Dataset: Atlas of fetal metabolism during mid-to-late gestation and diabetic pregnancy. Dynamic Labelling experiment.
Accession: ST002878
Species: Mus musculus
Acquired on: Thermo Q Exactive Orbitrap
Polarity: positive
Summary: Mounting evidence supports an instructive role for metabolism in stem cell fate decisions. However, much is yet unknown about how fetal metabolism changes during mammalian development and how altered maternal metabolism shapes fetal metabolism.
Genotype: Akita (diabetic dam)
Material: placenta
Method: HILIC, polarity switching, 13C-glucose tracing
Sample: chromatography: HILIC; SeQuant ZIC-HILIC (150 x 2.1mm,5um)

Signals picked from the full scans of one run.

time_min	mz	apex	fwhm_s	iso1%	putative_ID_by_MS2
7.49	87.0443	1.1e5	9	-
7.49	112.9999	1.1e5	16	-
7.49	297.0334	1.1e5	12	-
7.54	184.0728	5.7e7	28	5	C5H15NO4P+
7.54	367.1378	1.3e6	22	10	C10H29N2O8P2+
7.54	192.0318	7.0e5	16	7
7.54	146.0267	4.0e5	12	5
7.54	395.1595	3.4e5	25	14
7.54	124.9997	3.0e5	28	-
7.54	389.1196	1.8e5	19	12
7.54	417.1412	1.5e5	22	14
7.54	98.9844	1.3e5	19	-
7.59	206.0547	2.2e6	28	-
7.59	262.0496	8.3e5	28	-
7.59	184.0814	3.5e5	28	-
7.59	222.0284	2.7e5	28	7
7.59	116.0342	1.4e5	13	-
7.59	361.0732	1.3e5	13	-
7.59	427.1044	1.1e5	19	-
7.64	104.0707	9.0e5	16	4	C4H10NO2+
7.64	87.0444	4.1e5	13	-
7.64	86.0604	3.0e5	16	-
7.64	336.1388	1.6e5	22	17
7.70	98.9844	4.0e5	23	-
7.70	173.0206	2.9e5	16	-
7.70	358.1207	2.4e5	22	15
7.70	195.0022	1.4e5	13	-
7.70	276.1180	1.3e5	23	12
7.70	260.0732	1.2e5	19	-
7.75	159.0761	1.0e6	19	6	C6H11N2O3+
7.75	176.1027	8.4e5	16	6	Citrulline, C6H13N3O3 [M+H]+
7.75	152.0485	7.0e5	10	4
7.75	198.0844	5.3e5	16	6
7.75	250.0501	3.2e5	55	7
7.81	234.0763	1.2e6	43	7
7.81	168.0434	6.9e5	13	3
7.81	568.1825	2.0e5	33	23
7.81	128.9533	1.6e5	26	-
7.81	190.0251	1.0e5	13	-
7.81	560.0768	1.0e5	23	15
7.86	489.1126	9.3e5	20	15	Citicoline, C14H26N4O11P2 [M+H]+
7.86	511.0946	1.1e5	20	13
7.92	118.0611	1.1e7	16	3
7.92	329.1476	3.5e5	16	11
7.92	101.0347	3.2e5	16	-
7.92	325.0418	1.5e5	20	-
7.92	119.0581	1.3e5	16	-
7.92	278.1237	1.1e5	20	13
7.97	212.0427	1.8e6	20	4
7.97	218.1492	2.7e5	16	12
7.97	113.1155	2.4e5	26	-
7.97	216.0138	1.6e5	17	-
7.97	246.1552	1.3e5	20	10
8.03	608.0864	7.4e5	20	19
8.03	204.0862	6.7e5	20	8	C8H14NO5+
8.03	138.0546	2.5e5	20	-	C7H8NO2+
8.03	630.0682	2.1e5	13	19
8.03	457.1666	1.3e5	17	19
8.03	112.0506	1.3e5	30	-
8.03	217.0811	1.1e5	20	9
8.08	114.0662	2.1e5	27	5
8.08	324.0577	1.7e5	17	-
8.08	315.0785	1.6e5	50	11
8.08	615.1521	1.4e5	17	24
8.08	296.0631	1.1e5	23	-
8.14	365.1039	4.9e5	27	14
8.14	360.1485	1.4e5	27	14
8.20	428.0350	7.8e5	20	10
8.25	142.0261	3.7e6	20	2
8.25	399.1430	1.6e6	20	16	S-adenosyl-L-methionine, C15H22N6O5S [M+H]+
8.25	164.0079	6.0e5	23	2
8.25	283.0444	4.5e5	17	-
8.25	120.9660	2.2e5	23	-
8.25	305.0262	2.2e5	20	-
8.25	250.0925	1.5e5	20	10
8.30	79.0216	1.1e5	148	-
8.30	353.1127	1.0e5	20	9
8.36	185.9898	1.6e5	33	-
8.36	137.0455	1.3e5	20	-
8.36	308.0898	1.2e5	50	-
8.47	276.1543	7.0e5	16	11	C11H21N3O5 [M+H]+
8.58	142.9477	1.3e5	33	-
8.58	109.0285	1.1e5	20	6
8.63	357.1212	2.5e5	30	14
8.63	324.0577	1.4e5	20	-
8.74	484.1146	4.3e5	17	17
8.74	232.1397	1.5e5	13	8
8.74	506.0965	1.3e5	17	15
8.80	234.0763	1.2e6	82	7
8.80	203.0521	6.6e5	14	6
8.80	243.0256	1.3e5	27	6
8.80	193.0943	1.1e5	17	6
8.91	291.1288	5.0e5	14	10	Argininosuccinic acid, C10H18N4O6 [M+H]+
8.91	527.1562	3.2e5	24	20
8.91	522.2008	1.8e5	24	19
8.91	325.1116	1.4e5	24	14
8.97	405.0079	8.5e5	21	10	C9H15N2O12P2+
8.97	171.1124	4.6e5	142	-	C8H15N2O2+
8.97	584.0866	2.3e5	18	17
8.97	589.0420	1.7e5	21	15
8.97	422.0343	1.1e5	21	12
9.03	427.0936	7.6e5	17	14
9.03	449.0753	1.7e5	14	14
9.03	205.1179	1.0e5	14	-
9.14	364.0637	2.4e5	21	11
9.20	283.0179	1.4e5	17	8
9.20	261.0361	1.3e5	17	5
9.20	127.0387	1.1e5	13	-
9.32	508.0011	1.3e6	17	11
9.32	277.1020	4.3e5	14	10	.gamma.-Glutamyl-L-glutamic Acid, C10H16N2O7 [M+H]+
9.32	529.9828	2.2e5	17	13
9.32	681.0664	1.0e5	24	-
9.49	250.0501	2.4e5	69	8	C7H17KNO4S+
9.49	689.2083	2.1e5	21	29
9.49	684.2529	1.4e5	24	30
9.49	79.0216	1.1e5	48	-
9.55	128.9533	2.0e5	52	-
9.83	212.0945	1.1e7	20	8	C7H18NO4S+
9.83	613.1574	6.8e6	13	25
9.83	307.0823	2.2e6	13	24
9.83	635.1391	8.6e5	13	24
9.83	171.1124	6.9e5	24	8	C8H15N2O2+
9.83	242.6412	5.8e5	17	26
9.83	184.0729	4.4e5	20	5	C5H15NO4P+
9.83	104.0708	2.2e5	78	-	C4H10NO2+
9.83	114.0913	2.0e5	204	-
9.83	205.1543	1.5e5	17	8
9.83	308.0807	1.4e5	13	25
9.83	88.0760	1.1e5	356	-	C4H10NO+
9.83	308.0899	1.1e5	20	15
9.88	79.0216	1.1e5	74	-
9.94	164.9201	1.7e5	23	-
9.94	142.9382	1.3e5	23	-
10.05	175.1437	5.0e5	13	8	C8H19N2O2+
10.34	171.1124	3.1e5	31	-	C8H15N2O2+
10.34	444.0299	2.0e5	14	10
10.34	606.0822	1.8e5	17	16
10.40	484.9738	2.0e5	14	10
10.57	162.1120	2.1e5	21	-	C7H16NO3+
10.63	215.0155	3.2e5	14	6
10.63	236.9973	1.4e5	14	6
10.79	322.9914	3.2e5	16	7	C6H13O11P2+
10.79	171.1123	2.8e5	51	-	C8H15N2O2+
11.07	203.1498	8.1e5	20	9	C8H19N4O2+
11.36	191.1385	3.6e5	21	9
11.42	162.1120	8.4e5	11	8	C7H16NO3+
11.42	116.0706	1.8e5	24	5
11.42	132.0765	1.6e5	14	-
11.42	133.0969	1.2e5	24	6
11.48	298.1862	1.6e5	21	13
11.76	189.1592	1.8e6	17	9	C9H21N2O2+
11.76	128.9533	3.4e5	375	-
11.76	114.0913	2.6e5	151	-
11.76	131.1176	1.3e5	13	7
12.21	325.1592	1.2e5	23	12
12.21	144.1015	1.1e5	23	7	C7H14NO2+
12.26	189.1341	1.3e5	20	7	Targinine, C7H16N4O2 [M+H]+
12.32	161.1280	1.4e6	20	7	N-Methyllysine, C7H16N2O2 [M+H]+
12.32	130.0860	2.1e5	23	7
12.59	322.0755	1.7e5	17	12	C11H16NO10+
12.59	344.0574	1.5e5	17	-	C11H15NNaO10+
12.59	79.0216	1.2e5	118	-
12.59	104.0707	1.1e5	70	-	C4H10NO2+
12.88	112.0870	1.3e5	23	6
12.93	84.0811	2.9e5	13	6	C5H10N+
12.99	147.1124	4.1e6	20	0
12.99	130.0860	2.7e6	20	0
12.99	169.0943	4.1e5	20	-
12.99	191.0761	3.1e5	23	7
12.99	148.1157	2.9e5	20	2
12.99	131.0894	1.8e5	20	4
12.99	358.1992	1.4e5	16	13
12.99	129.1021	1.3e5	23	7
12.99	113.1154	1.1e5	26	-
13.31	104.1071	5.5e5	10	-
13.43	114.0913	1.8e5	30	-
13.48	158.0920	1.4e5	13	8
13.53	112.0869	1.1e5	33	-
13.59	104.1071	1.4e7	10	0
13.59	175.1184	1.2e7	20	7	Arginine, C6H14N4O2 [M+H]+
13.59	176.1158	1.8e5	23	7
13.59	116.0705	1.2e5	30	6
13.64	113.1154	1.1e5	36	-
13.70	104.1107	1.6e5	23	-
13.70	104.1032	1.6e5	20	-
13.70	79.0216	1.2e5	36	-
13.70	88.0760	1.1e5	166	-	C4H10NO+
13.75	105.1103	1.3e6	26	2
13.81	104.1100	1.2e5	26	-
13.97	114.0913	1.9e5	140	-
14.36	246.1804	7.3e5	23	11	C11H24N3O3+
14.53	189.1341	2.9e6	23	8	Homoarginine, C7H16N4O2 [M+H]+
14.53	171.1124	2.7e5	203	-	C8H15N2O2+
14.53	251.1592	1.9e5	23	11	C10H23N2O5+
15.18	171.1124	2.6e5	20	-	C8H15N2O2+
15.18	143.0392	1.6e5	83	-
15.91	160.0753	2.3e5	38	10
15.97	171.1124	2.6e5	48	-	C8H15N2O2+
16.25	114.0913	1.8e5	109	-
16.36	162.1120	7.2e5	13	-
16.53	143.0392	2.2e5	84	-
16.58	118.0862	3.3e6	13	5
16.58	204.1224	2.2e5	13	-
16.58	132.0765	1.7e5	13	-
16.58	160.1328	1.4e5	13	-
16.58	163.1153	1.3e5	13	-
16.80	120.0235	1.3e5	133	-
16.80	104.0707	1.2e5	127	-	C4H10NO2+
16.91	143.0393	2.4e5	20	-
17.19	104.0707	1.2e5	43	-	C4H10NO2+
17.95	143.0392	2.9e5	62	-
17.95	104.0707	1.1e5	16	-
18.12	137.0706	1.7e5	33	7
18.56	104.0707	1.2e5	36	-
18.67	143.0392	3.1e5	46	-
18.77	118.0862	1.5e6	13	5
18.77	162.1120	9.9e5	13	7
18.77	160.1328	1.4e5	13	-
18.77	204.1225	1.3e5	13	-
18.77	104.1071	1.3e5	13	-
19.48	119.0395	1.0e5	213	-
19.59	143.0392	3.3e5	71	5
19.59	162.1120	2.7e5	13	8
19.59	104.0707	1.3e5	65	-	C4H10NO2+
19.80	104.0707	1.3e5	36	-	C4H10NO2+
20.45	104.0707	1.2e5	39	-	C4H10NO2+
20.89	119.0395	1.1e5	84	-
21.27	120.0235	2.1e5	343	-
21.32	119.0395	1.2e5	49	-
21.37	239.1382	1.7e5	523	14	C12H19N2O3+
21.43	143.0392	3.4e5	52	-
21.48	104.0707	1.2e5	62	-	C4H10NO2+
21.59	171.1124	3.9e5	426	-	C8H15N2O2+
21.64	214.0902	3.3e5	373	-
21.64	194.0841	3.1e5	384	9	C7H16NO3S+
22.02	250.0501	1.4e5	477	8	C7H17KNO4S+
22.63	140.9711	1.1e5	23	-
22.80	79.0216	1.6e5	530	-
22.85	552.8086	1.6e5	20	-
22.85	486.8370	1.3e5	20	6
22.91	128.9533	1.6e7	48	1
22.91	234.9170	2.2e6	34	2
22.91	274.9092	1.6e6	37	3
22.91	340.8808	6.6e5	40	4
22.91	380.8730	3.4e5	20	4
22.91	446.8447	3.0e5	20	5
22.91	318.8989	1.3e5	34	-
22.91	212.0323	1.2e5	30	5
22.91	208.9380	1.1e5	20	-
22.97	168.9455	1.1e6	37	1
22.97	234.0763	7.2e5	360	7
23.02	276.1948	1.3e6	13	18	C17H26NO2+
23.02	316.1871	4.5e5	13	17
23.02	405.1979	2.3e5	13	17
23.02	290.2678	2.3e5	13	-	C16H36NO3+
23.08	149.0229	6.7e5	13	8
23.08	172.1327	3.0e5	13	8	C9H18NO2+
23.08	228.1951	3.0e5	13	15
23.08	230.2471	2.6e5	13	-
23.08	258.2782	2.5e5	13	-
23.08	109.1013	1.8e5	20	8
23.08	205.0853	1.6e5	13	11
23.08	313.1421	1.6e5	13	18
23.08	88.0760	1.5e5	416	-
23.08	155.1062	1.4e5	17	11
23.08	250.1768	1.1e5	13	-
23.13	279.0923	9.8e5	13	19
23.13	338.3403	8.3e5	13	24
23.13	256.2625	1.2e5	13	-
23.13	237.1953	1.1e5	16	15
23.19	114.0913	2.1e5	334	-
23.24	202.1795	1.9e5	34	12	4-Hydroxy-1-(2-hydroxyethyl)-2,2,6,6-tetramethylpiperidine, C11H23NO2 [M+H]+
23.24	79.0216	1.1e5	86	-
23.30	663.4511	1.5e5	24	46
23.59	114.0913	1.8e5	28	-
24.05	114.0913	1.8e5	17	-
24.74	168.9455	3.1e5	28	-
24.74	114.0913	1.8e5	38	-
25.43	114.0913	1.9e5	55	-
25.94	171.1123	1.9e5	72	-
26.28	171.1123	2.1e5	21	-
26.34	114.0913	1.9e5	68	-
26.34	79.0216	1.1e5	58	-
26.96	114.0912	1.9e5	24	-
26.96	118.0862	1.6e5	160	-	C5H12NO2+
27.40	171.1123	2.2e5	67	-	C8H15N2O2+
